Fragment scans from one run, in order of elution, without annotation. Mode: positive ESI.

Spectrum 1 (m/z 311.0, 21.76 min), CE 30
m/z  相対強度
301.5  100
132.4  69
63.0  69
65.6  63
74.8  63
205.3  61
272.8  61
63.0  59
216.4  58
208.5  58

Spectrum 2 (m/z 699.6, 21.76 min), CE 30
m/z  相対強度
301.5  100
65.5  49
97.5  43
63.0  43
60.6  42
358.1  41
285.7  40
65.5  40
69.7  40
77.4  40

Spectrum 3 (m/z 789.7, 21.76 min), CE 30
m/z  相対強度
301.5  100
651.4  30
647.4  30
108.6  30
63.5  29
739.1  29
125.3  29
783.3  29
218.2  28
597.5  28

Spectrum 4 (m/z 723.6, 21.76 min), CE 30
m/z  相対強度
301.5  100
62.4  42
221.7  42
71.4  39
365.0  39
242.6  36
118.9  36
253.1  35
289.8  35
350.2  35

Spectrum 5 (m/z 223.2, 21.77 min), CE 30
m/z  相対強度
63.2  100
187.8  98
51.4  91
150.8  90
144.2  90
185.2  90
183.8  89
59.6  88
122.7  88
63.2  88

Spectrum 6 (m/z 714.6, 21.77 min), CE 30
m/z  相対強度
224.2  100
182.8  38
333.1  37
164.3  36
387.1  36
60.6  36
207.1  35
225.3  35
63.0  35
495.3  35

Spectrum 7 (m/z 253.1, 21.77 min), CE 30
m/z  相対強度
224.9  100
65.6  65
224.9  63
227.2  56
190.6  53
71.9  52
60.6  50
54.5  50
207.0  49
75.6  49

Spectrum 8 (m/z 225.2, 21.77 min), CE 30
m/z  相対強度
63.1  100
225.3  97
68.3  96
114.9  93
81.0  93
96.3  92
63.1  88
84.3  86
71.1  85
178.4  85

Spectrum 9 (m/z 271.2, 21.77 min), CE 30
m/z  相対強度
65.6  100
81.1  92
84.3  89
89.4  89
71.2  87
200.5  84
60.7  84
202.2  82
242.3  79
119.7  77

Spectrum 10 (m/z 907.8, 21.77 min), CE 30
m/z  相対強度
301.5  100
301.5  77
215.6  63
68.8  62
438.2  59
336.3  56
532.7  55
71.8  51
79.4  51
130.1  50

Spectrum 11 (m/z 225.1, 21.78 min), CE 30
m/z  相対強度
223.0  100
68.3  44
127.8  37
68.2  37
84.8  37
103.0  36
68.1  35
57.8  35
198.6  35
86.1  35

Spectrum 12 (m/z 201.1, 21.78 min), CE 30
m/z  相対強度
126.5  100
68.3  99
65.4  99
77.4  99
97.3  95
114.1  95
175.3  90
53.4  89
135.2  87
71.1  86

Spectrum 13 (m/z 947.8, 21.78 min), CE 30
m/z  相対強度
301.5  100
341.8  30
396.3  30
822.5  30
68.6  28
308.9  27
169.4  27
479.1  27
250.5  25
315.9  25

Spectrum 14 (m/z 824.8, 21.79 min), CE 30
m/z  相対強度
224.5  100
84.6  45
322.5  41
427.2  38
247.8  38
414.6  36
172.3  36
253.1  36
277.0  36
343.8  36

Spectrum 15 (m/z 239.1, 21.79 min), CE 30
m/z  相対強度
225.1  100
68.2  53
63.0  48
71.0  47
65.5  45
68.2  44
119.7  43
225.2  43
65.5  42
64.4  41

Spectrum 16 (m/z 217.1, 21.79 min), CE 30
m/z  相対強度
68.1  100
65.4  88
107.6  80
205.8  79
68.1  79
119.6  77
147.3  76
81.7  74
53.6  73
111.1  73

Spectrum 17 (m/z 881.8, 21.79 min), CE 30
m/z  相対強度
301.5  100
357.3  30
61.0  30
171.7  29
170.7  29
208.9  29
332.1  27
62.5  27
295.9  27
71.7  26

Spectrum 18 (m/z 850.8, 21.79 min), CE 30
m/z  相対強度
222.6  100
524.3  26
166.6  25
208.2  25
74.1  25
68.3  24
415.6  24
73.8  24
71.1  24
488.4  24

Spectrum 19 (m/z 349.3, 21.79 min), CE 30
m/z  相対強度
301.5  100
63.0  62
73.6  60
68.2  60
66.2  59
101.3  56
63.0  56
138.4  55
117.9  51
87.5  49

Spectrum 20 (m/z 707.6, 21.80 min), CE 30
m/z  相対強度
222.7  100
301.5  33
68.2  27
74.2  27
68.0  24
621.2  24
77.4  23
92.8  23
613.7  23
55.3  23

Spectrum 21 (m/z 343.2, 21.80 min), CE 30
m/z  相対強度
222.9  100
301.5  41
65.3  29
217.9  28
106.0  26
65.4  25
92.7  25
337.5  25
97.5  23
174.3  23

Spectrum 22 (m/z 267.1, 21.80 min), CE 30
m/z  相対強度
224.8  100
210.8  39
68.2  36
68.2  35
63.0  35
80.9  34
68.2  34
94.3  31
109.2  30
110.2  30

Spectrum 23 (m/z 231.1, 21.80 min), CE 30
m/z  相対強度
225.6  100
91.1  81
85.6  76
60.5  75
68.2  74
62.9  73
65.5  73
77.4  69
68.2  68
220.9  67

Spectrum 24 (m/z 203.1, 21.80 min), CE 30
m/z  相対強度
102.1  100
77.3  99
62.8  98
171.7  97
68.1  95
184.1  95
68.0  93
60.5  90
170.1  87
63.0  83

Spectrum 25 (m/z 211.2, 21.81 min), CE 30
m/z  相対強度
113.3  100
74.1  84
123.1  81
72.9  76
55.6  76
62.9  75
150.0  72
72.4  70
167.4  69
59.5  66

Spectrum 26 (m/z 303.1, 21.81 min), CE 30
m/z  相対強度
223.2  100
77.7  34
66.1  33
74.8  33
63.5  32
93.9  32
68.7  30
86.4  29
74.7  29
102.1  29

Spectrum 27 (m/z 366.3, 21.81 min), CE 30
m/z  相対強度
221.8  100
146.8  26
301.5  25
271.1  23
88.6  22
74.2  22
58.4  21
112.8  21
244.5  20
239.4  20

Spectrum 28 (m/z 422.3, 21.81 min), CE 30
m/z  相対強度
221.9  100
221.9  52
301.5  49
409.0  45
391.5  41
171.2  40
65.5  39
68.3  37
191.0  37
76.0  37

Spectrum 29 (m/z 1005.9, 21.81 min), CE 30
m/z  相対強度
301.5  100
90.1  30
402.9  29
267.7  24
350.1  24
699.0  24
126.9  24
157.8  24
133.4  23
83.0  23

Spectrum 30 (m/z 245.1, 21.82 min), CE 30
m/z  相対強度
222.7  100
222.7  96
150.5  54
68.2  50
133.8  49
92.9  47
71.2  47
116.7  43
58.4  43
67.6  43

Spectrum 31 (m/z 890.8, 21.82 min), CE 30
m/z  相対強度
301.5  100
427.3  41
84.6  40
68.6  40
62.9  40
228.6  39
604.1  38
77.3  38
541.6  37
661.8  37

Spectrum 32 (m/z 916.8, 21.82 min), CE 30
m/z  相対強度
301.5  100
301.5  85
185.7  47
74.7  43
67.3  42
468.6  41
65.5  40
495.8  40
222.1  39
512.3  38

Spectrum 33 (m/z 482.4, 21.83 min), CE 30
m/z  相対強度
301.5  100
107.8  43
133.1  43
331.6  41
84.6  40
65.5  39
198.0  39
77.3  38
78.3  38
134.9  36

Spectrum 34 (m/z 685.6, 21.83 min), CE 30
m/z  相対強度
301.5  100
241.6  28
68.3  24
89.3  24
340.3  23
572.6  22
63.1  21
166.2  20
71.2  20
68.3  20

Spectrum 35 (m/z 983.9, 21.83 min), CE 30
m/z  相対強度
225.1  100
68.2  69
252.3  67
235.4  67
229.1  64
71.1  64
134.9  62
256.1  62
495.9  59
209.8  59

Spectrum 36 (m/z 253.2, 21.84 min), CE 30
m/z  相対強度
224.3  100
65.4  49
74.0  43
241.6  42
224.3  42
65.4  41
102.2  40
188.8  39
84.6  37
82.7  35

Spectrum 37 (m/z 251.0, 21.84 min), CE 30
m/z  相対強度
224.3  100
224.2  69
66.0  64
63.4  60
99.6  57
159.7  57
132.7  53
157.1  52
54.5  52
135.5  50

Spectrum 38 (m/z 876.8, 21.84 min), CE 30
m/z  相対強度
221.9  100
333.9  23
301.5  22
102.6  21
77.5  20
118.0  20
63.0  20
156.0  20
68.2  20
455.3  20

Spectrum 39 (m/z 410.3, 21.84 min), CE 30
m/z  相対強度
225.6  100
332.1  56
115.3  55
65.4  53
360.7  48
65.5  48
77.4  47
77.4  47
234.8  46
68.2  45

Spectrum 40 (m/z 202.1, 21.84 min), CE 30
m/z  相対強度
140.4  100
71.0  100
192.5  98
65.4  96
84.5  95
92.7  95
62.9  93
128.9  90
150.2  89
68.2  85

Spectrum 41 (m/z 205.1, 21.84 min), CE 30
m/z  相対強度
65.4  100
68.1  96
57.7  91
92.7  88
119.3  81
102.1  77
173.8  75
124.6  75
96.8  73
157.9  73

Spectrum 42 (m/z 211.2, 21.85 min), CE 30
m/z  相対強度
117.1  100
90.2  96
99.7  94
172.2  93
64.5  85
99.7  84
126.7  82
55.5  80
50.3  79

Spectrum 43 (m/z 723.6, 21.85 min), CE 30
m/z  相対強度
222.1  100
334.5  37
198.3  28
65.6  27
74.1  27
351.6  26
65.5  26
531.5  26
59.7  26
77.5  26

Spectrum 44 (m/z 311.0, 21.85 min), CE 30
m/z  相対強度
301.5  100
210.3  36
141.7  35
292.6  35
91.2  33
102.1  33
56.2  33
178.9  33
113.1  33
77.3  33

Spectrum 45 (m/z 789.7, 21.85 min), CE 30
m/z  相対強度
301.5  100
68.1  44
409.0  41
62.9  40
200.4  34
236.4  32
89.9  32
521.5  31
113.7  31
83.0  31

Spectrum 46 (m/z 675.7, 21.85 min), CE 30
m/z  相対強度
301.5  100
612.1  44
289.1  41
651.6  39
496.5  39
71.6  38
517.8  37
243.1  36
151.0  35
68.7  35

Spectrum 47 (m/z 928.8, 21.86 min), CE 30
m/z  相対強度
223.2  100
223.2  95
68.2  65
301.5  64
68.2  57
175.4  56
127.7  56
272.0  56
71.1  54
430.0  54

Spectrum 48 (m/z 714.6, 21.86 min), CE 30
m/z  相対強度
221.5  100
301.5  25
65.5  24
640.4  22
357.2  20
516.5  19
162.5  19
486.6  19
63.6  18
71.1  18

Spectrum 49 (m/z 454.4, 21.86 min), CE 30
m/z  相対強度
221.5  100
221.5  29
301.5  27
301.5  22
232.9  21
74.9  21
61.0  20
58.9  19
221.5  19
294.4  19

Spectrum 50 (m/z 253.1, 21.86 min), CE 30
m/z  相対強度
224.9  100
93.3  64
88.7  60
62.9  60
120.6  58
54.2  57
51.7  55
87.0  55
221.0  52
58.7  51

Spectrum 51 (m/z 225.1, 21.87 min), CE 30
m/z  相対強度
88.4  100
65.4  81
96.0  80
223.0  79
65.6  72
67.1  71
77.7  68

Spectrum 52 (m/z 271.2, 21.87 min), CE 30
m/z  相対強度
154.5  100
102.1  99
159.5  94
80.9  92
68.1  87
67.9  84
103.1  81
58.2  80
63.0  75
144.4  75

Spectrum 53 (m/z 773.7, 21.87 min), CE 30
m/z  相対強度
221.8  100
301.5  49
68.3  27
451.7  27
630.6  26
113.9  25
68.2  25
74.1  24
513.4  24
187.1  23

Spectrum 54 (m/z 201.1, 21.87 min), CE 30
m/z  相対強度
77.5  100
65.6  96
66.4  96
201.5  94
68.2  93
76.1  92
65.6  92
52.8  92
158.1  90
156.0  90

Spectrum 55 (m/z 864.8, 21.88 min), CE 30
m/z  相対強度
301.5  100
102.1  47
728.4  41
854.9  39
80.7  38
499.8  37
65.4  37
68.0  35
68.7  35
541.4  34

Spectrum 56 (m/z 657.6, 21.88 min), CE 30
m/z  相対強度
301.5  100
58.8  56
65.9  55
64.5  54
116.1  54
74.6  53
213.1  53
163.2  51
56.6  49
72.9  48

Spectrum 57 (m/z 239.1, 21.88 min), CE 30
m/z  相対強度
225.1  100
105.7  52
122.9  42
60.6  41
141.9  40
68.4  40
175.3  39
51.9  36
166.0  36
54.2  35

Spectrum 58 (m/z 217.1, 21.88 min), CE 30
m/z  相対強度
142.5  100
65.5  99
140.7  96
65.5  93
74.1  93
66.9  89
51.4  89
71.0  88
90.2  87
79.1  85

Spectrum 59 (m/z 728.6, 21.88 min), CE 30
m/z  相対強度
224.3  100
301.5  37
333.9  36
80.8  36
179.2  34
78.2  34
135.0  33
197.5  33
65.5  33
126.3  32

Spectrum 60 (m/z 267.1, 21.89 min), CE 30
m/z  相対強度
77.3  100
56.8  88
106.9  88
63.0  85

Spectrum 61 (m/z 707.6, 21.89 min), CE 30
m/z  相対強度
222.7  100
533.0  33
301.5  33
65.5  31
68.2  31
65.6  31
58.3  30
163.6  30
60.6  30
63.0  29

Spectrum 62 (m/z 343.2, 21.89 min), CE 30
m/z  相対強度
222.9  100
301.5  45
74.1  34
68.2  33
92.7  33
74.2  31
71.1  31
168.8  31
152.0  30
62.9  29

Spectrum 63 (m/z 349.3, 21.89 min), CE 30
m/z  相対強度
222.6  100
222.6  92
289.1  50
270.9  49
120.5  48
301.5  46
66.1  46
84.6  44
68.7  42
102.5  42

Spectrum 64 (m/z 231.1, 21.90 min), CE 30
m/z  相対強度
225.6  100
68.1  70
65.4  48
69.4  46
70.8  45
56.8  43
68.2  43
92.5  41
93.6  41
68.2  40

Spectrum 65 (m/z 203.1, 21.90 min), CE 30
m/z  相対強度
74.0  100
97.2  97
115.2  93
68.1  91
65.3  88
75.7  87
77.2  83
168.0  83
68.0  82
55.2  80

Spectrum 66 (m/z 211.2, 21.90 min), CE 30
m/z  相対強度
115.7  100
102.1  90
164.7  89
84.4  87
151.5  85
84.4  81
52.4  80
62.8  78
88.1  78
65.3  77

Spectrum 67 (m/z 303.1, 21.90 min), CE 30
m/z  相対強度
223.2  100
164.6  33
240.5  32
55.1  30
68.6  30
77.6  30
279.3  29
73.8  29
258.8  29
63.3  29

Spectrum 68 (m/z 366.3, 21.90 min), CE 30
m/z  相対強度
224.9  100
68.1  54
331.0  45
355.7  44
162.3  42
65.4  41
187.4  40
197.3  40
150.5  40
99.0  39

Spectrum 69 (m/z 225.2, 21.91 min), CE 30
m/z  相対強度
221.8  100
62.9  26
71.7  26
68.1  26
77.3  25
170.2  24
150.2  23
106.9  23
58.5  23
50.0  23

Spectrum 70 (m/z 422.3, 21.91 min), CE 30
m/z  相対強度
301.5  100
73.8  33
51.1  33
76.9  32
102.2  32
231.4  31
62.8  30
134.2  30
54.6  29
155.3  29

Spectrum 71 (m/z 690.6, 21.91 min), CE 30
m/z  相対強度
301.5  100
78.6  42
50.7  41
259.5  41
211.0  40
474.2  40
127.9  38
271.1  38
236.8  38
160.1  37

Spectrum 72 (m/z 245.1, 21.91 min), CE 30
m/z  相対強度
213.3  100
71.2  100
65.7  96
65.5  96
87.1  94
65.7  93
183.8  92
65.5  90
166.2  90
76.5  88

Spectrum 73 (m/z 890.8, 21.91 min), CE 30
m/z  相対強度
222.7  100
68.2  39
214.3  36
77.3  36
318.9  36
78.1  36
328.9  36
403.3  35
620.7  35
540.1  34

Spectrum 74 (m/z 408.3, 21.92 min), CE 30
m/z  相対強度
221.9  100
301.5  41
221.9  30
176.5  25
63.5  24
53.2  24
302.9  23
68.8  23
210.2  23
260.2  22

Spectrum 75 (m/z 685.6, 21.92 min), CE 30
m/z  相対強度
222.6  100
222.6  100
71.2  51
65.6  47
341.6  47
189.9  46
159.1  46
450.1  45
150.0  45
71.5  44

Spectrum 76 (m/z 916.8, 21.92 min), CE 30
m/z  相対強度
221.3  100
301.5  28
306.3  18
77.4  18
68.3  17
203.3  17
77.4  16
777.8  16
68.2  16
138.4  15

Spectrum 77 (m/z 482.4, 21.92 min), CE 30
m/z  相対強度
221.3  100
301.5  33
85.6  23
88.1  22
66.1  21
66.1  21
61.1  21
114.2  21
333.1  20
209.5  20

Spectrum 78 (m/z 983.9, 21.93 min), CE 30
m/z  相対強度
224.3  100
224.3  78
206.7  49
103.8  48
75.3  48
785.8  47
913.2  47
84.3  47
102.2  45
92.5  45

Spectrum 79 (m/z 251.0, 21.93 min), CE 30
m/z  相対強度
224.5  100
67.9  41
62.6  40
65.1  38
201.9  38
91.0  36
188.7  36
70.8  36
52.3  35
65.1  33

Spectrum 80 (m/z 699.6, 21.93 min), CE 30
m/z  相対強度
301.5  100
265.2  54
301.5  52
620.5  50
525.3  49
156.4  49
325.7  48
96.1  47
649.7  47
422.6  47

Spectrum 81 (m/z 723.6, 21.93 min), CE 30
m/z  相対強度
221.9  100
301.5  24
260.0  22
255.0  21
108.6  18
534.2  18
134.4  18
60.5  18
102.9  18
175.8  17

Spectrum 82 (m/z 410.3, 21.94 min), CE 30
m/z  相対強度
301.5  100
356.1  45
107.6  41
71.0  40
105.3  37
106.8  37
141.2  36
88.5  35
143.9  35
347.4  35

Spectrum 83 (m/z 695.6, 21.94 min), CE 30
m/z  相対強度
225.5  100
676.6  75
377.2  70
213.6  69
77.3  67
82.0  65
68.1  65
301.5  65
306.9  64
58.5  62

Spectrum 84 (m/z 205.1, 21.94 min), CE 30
m/z  相対強度
74.0  100
141.4  94
62.8  89
68.0  88
81.7  88
155.9  84
74.1  83
63.0  83
65.5  81
51.6  80

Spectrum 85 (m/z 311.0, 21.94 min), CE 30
m/z  相対強度
224.2  100
159.7  56
60.5  55
65.5  54
301.5  53
68.2  51
75.6  51
68.2  48
67.2  47
151.1  47

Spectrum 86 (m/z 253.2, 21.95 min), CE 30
m/z  相対強度
71.0  100
224.4  91
161.9  89
84.3  87
62.8  86
64.9  86
238.7  85
197.2  84
84.2  78
232.1  77

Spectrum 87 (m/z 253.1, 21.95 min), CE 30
m/z  相対強度
223.2  100
113.0  32
96.8  29
60.6  28
63.0  27
68.2  26
65.6  25
118.4  25
124.6  25
74.1  25

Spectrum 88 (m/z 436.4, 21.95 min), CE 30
m/z  相対強度
301.5  100
289.6  34
162.7  34
65.4  34
65.4  32
276.9  32
184.9  31
71.0  31
416.9  31
68.1  30

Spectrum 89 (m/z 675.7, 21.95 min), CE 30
m/z  相対強度
224.4  100
68.1  42
84.4  40
173.5  38
65.4  36
225.9  35
92.7  34
272.2  34
252.0  33
115.6  33

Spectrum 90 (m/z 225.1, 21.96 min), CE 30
m/z  相対強度
91.1  100
77.3  99
68.2  93
91.1  84
66.9  82
139.7  82
77.4  82
93.8  81
103.6  78
84.5  78

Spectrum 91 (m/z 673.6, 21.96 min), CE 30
m/z  相対強度
301.5  100
70.9  36
366.1  35
172.6  35
460.5  34
638.8  34
645.9  33
80.8  32
198.3  32
77.8  31

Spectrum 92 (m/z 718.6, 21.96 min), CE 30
m/z  相対強度
301.5  100
660.0  39
368.1  33
68.8  32
337.1  32
100.4  31
519.2  31
169.5  31
58.7  31
68.7  30

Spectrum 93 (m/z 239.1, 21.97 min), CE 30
m/z  相対強度
225.6  100
77.4  54
63.0  52
68.2  51
107.7  51
168.4  50
171.5  48
207.4  48
105.7  48
68.2  46

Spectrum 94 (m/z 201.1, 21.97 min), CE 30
m/z  相対強度
65.6  100
80.8  93
161.5  92
91.1  92
57.9  90
115.3  88
177.8  87
112.7  84
74.2  84
64.5  83

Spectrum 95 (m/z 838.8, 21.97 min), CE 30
m/z  相対強度
301.5  100
643.3  38
102.1  37
145.9  37
131.7  36
147.8  36
65.4  36
81.4  36
247.0  36
700.5  36

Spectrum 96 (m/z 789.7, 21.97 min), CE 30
m/z  相対強度
301.5  100
785.9  43
554.2  41
205.4  39
757.2  39
102.1  38
283.8  37
429.5  36
76.9  36
77.9  36

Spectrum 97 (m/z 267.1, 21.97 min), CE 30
m/z  相対強度
225.1  100
74.2  40
74.3  38
76.3  38
150.0  36
174.4  36
94.0  36
74.2  36
246.0  35
114.0  34

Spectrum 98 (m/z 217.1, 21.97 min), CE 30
m/z  相対強度
65.5  100
209.3  97
68.3  95
65.5  86
68.3  86
199.4  83
100.8  83
65.5  81
55.6  79
88.3  79

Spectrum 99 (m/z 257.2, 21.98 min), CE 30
m/z  相対強度
182.2  100
68.2  95
91.8  93
70.0  93
52.0  89
169.7  87
182.3  87
106.4  85
62.8  85
101.4  84

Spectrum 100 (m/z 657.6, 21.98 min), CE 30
m/z  相対強度
301.5  100
74.6  54
123.4  51
385.8  48
129.5  47
330.0  45
58.7  44
272.6  43
68.7  43
99.9  42

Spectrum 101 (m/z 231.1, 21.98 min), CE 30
m/z  相対強度
222.6  100
80.8  26
150.4  25
90.6  24
126.1  24
102.4  23
132.3  23
125.4  23
68.2  21
106.9  20

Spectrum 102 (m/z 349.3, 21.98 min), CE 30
m/z  相対強度
301.5  100
301.5  64
88.6  47
58.3  43
314.7  43
65.5  41
63.0  40
88.5  40
65.5  37
332.9  35

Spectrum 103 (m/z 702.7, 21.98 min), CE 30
m/z  相対強度
225.3  100
225.3  70
547.4  58
53.5  50
448.2  50
645.6  49
453.1  47
295.3  46
65.5  43
50.8  40

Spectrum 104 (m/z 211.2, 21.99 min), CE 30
m/z  相対強度
75.3  100
68.7  98
63.4  95
68.7  93
95.7  92
75.7  88
51.0  87
145.2  86
81.4  82
134.8  79

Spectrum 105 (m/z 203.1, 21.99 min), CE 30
m/z  相対強度
71.2  100
65.7  89
75.1  89
74.3  88
95.8  87
107.6  84
58.5  80
99.6  79
54.9  76

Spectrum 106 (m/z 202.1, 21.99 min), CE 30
m/z  相対強度
68.3  100
178.0  92
88.2  90
163.4  89
77.5  85
58.0  84
72.4  81
96.1  76
107.9  72
90.0  70

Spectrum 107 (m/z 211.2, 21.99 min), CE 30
m/z  相対強度
65.6  100
63.0  98
68.3  90
138.1  89
182.7  88
84.6  85
74.1  83
63.0  80
74.1  78
72.5  77

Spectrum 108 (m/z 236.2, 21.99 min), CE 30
m/z  相対強度
224.6  100
66.2  49
63.5  47
68.9  44
140.2  43
224.6  42
87.6  42
76.1  41
53.2  40
103.6  40

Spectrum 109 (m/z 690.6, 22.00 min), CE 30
m/z  相対強度
301.5  100
140.1  56
265.1  55
74.5  54
143.5  54
153.1  53
53.0  51
174.8  50
115.2  50
51.8  50

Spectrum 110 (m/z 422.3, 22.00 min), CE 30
m/z  相対強度
222.4  100
301.5  36
126.0  31
146.6  30
289.4  29
139.8  29
61.0  28
84.9  27
397.6  26
214.9  26

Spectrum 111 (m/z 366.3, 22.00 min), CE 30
m/z  相対強度
301.5  100
324.2  28
65.7  28
81.1  27
83.8  26
120.1  25
123.7  25
57.1  25
68.4  25
88.8  25

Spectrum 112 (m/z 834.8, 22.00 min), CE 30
m/z  相対強度
301.5  100
301.5  45
279.5  38
723.6  37
327.1  37
152.0  36
161.7  35
75.7  33
75.1  33
349.9  32

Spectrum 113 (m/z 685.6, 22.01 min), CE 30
m/z  相対強度
224.4  100
232.6  42
301.5  41
102.1  41
106.4  38
242.9  38
70.6  38
68.5  35
65.0  35
121.4  35

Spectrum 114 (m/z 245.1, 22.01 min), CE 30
m/z  相対強度
222.7  100
92.3  40
65.1  37
67.7  37
51.7  35
85.7  34
77.9  33
118.6  33
73.7  33
62.5  31

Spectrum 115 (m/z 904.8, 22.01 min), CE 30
m/z  相対強度
301.5  100
301.5  73
496.5  52
450.4  51
581.4  45
299.8  41
614.6  40
730.1  40
283.2  40
67.8  39

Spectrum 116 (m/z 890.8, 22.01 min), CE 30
m/z  相対強度
301.5  100
592.2  32
624.2  32
209.9  31
141.9  30
656.1  29
781.4  29
753.2  28
89.9  28
107.0  28

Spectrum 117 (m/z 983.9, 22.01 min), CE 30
m/z  相対強度
222.6  100
301.5  28
206.3  23
426.8  23
101.2  22
393.9  21
88.5  21
93.0  21
302.0  21
102.3  20

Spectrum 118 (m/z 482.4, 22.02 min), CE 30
m/z  相対強度
301.5  100
70.9  46
68.2  45
65.4  44
389.8  43
65.5  42
154.9  41
61.3  41
70.9  41
408.8  41

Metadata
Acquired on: Thermo Q Exactive HF-X Orbitrap
Study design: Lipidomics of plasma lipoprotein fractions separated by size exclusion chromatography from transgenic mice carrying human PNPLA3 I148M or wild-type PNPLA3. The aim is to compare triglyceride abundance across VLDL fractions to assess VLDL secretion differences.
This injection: method: reversed phase C30, polarity switching; run type: pooled QC; sec fraction: QC Pool; chromatography: Reversed phase; Thermo Accucore C30 (150 x 2.1 mm, 2.6 µm); sample source: Plasma VLDL Fraction
Study: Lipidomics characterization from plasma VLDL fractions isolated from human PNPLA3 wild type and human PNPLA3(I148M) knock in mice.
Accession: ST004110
